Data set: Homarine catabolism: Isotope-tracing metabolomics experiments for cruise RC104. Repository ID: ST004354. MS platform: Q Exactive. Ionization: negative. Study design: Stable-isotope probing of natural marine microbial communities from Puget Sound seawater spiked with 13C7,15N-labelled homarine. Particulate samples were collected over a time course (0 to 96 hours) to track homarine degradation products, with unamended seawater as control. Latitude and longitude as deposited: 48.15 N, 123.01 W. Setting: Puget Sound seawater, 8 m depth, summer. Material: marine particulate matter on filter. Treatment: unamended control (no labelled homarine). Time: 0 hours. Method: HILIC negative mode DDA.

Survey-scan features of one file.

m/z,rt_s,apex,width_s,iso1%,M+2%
61.0358,4,4.1e4,11,-,-
61.0147,4,3.0e4,21,-,-
105.9881,5,5.5e4,18,-,-
94.9640,9,6.5e4,18,-,-
63.9610,9,1.1e4,9,-,-
61.0365,10,2.2e4,9,-,-
139.9743,12,2.3e4,104,-,-
61.0361,13,3.6e4,39,-,-
143.9144,13,1.5e4,52,-,-
114.9004,14,1.3e4,12,-,-
277.1442,14,1.2e4,10,-,-
292.1915,15,2.7e4,74,-,-
115.0056,15,1.2e4,13,-,-
135.0346,16,1.4e4,8,-,-
95.0601,16,1.2e4,15,-,-
189.0773,18,2.1e4,12,-,-
198.0777,18,2.0e4,11,-,-
114.9350,18,1.8e4,26,-,-
89.0132,18,1.6e4,9,-,-
160.0141,18,1.5e4,22,-,-
110.0428,18,1.4e4,60,-,-
149.0457,19,1.7e4,22,-,-
190.0725,19,1.1e4,20,-,-
143.0701,20,1.2e4,9,-,-
172.0618,22,2.5e4,14,-,-
182.9304,22,2.4e4,76,-,-
114.9004,23,1.4e4,44,-,-
146.0349,23,1.3e4,12,-,-
123.0187,23,1.2e4,8,-,-
211.2786,24,6.4e4,7,-,-
194.9050,24,1.5e4,15,-,-
115.0027,24,1.4e4,19,-,-
61.0134,31,1.7e4,27,-,-
61.0263,32,1.3e4,37,-,-
156.9953,33,1.1e4,13,-,-
61.0169,35,6.4e4,11,-,-
211.9116,35,3.1e4,16,-,-
212.1230,35,1.8e4,15,-,-
172.9569,35,1.2e4,24,-,-
96.9835,36,1.4e4,44,-,-
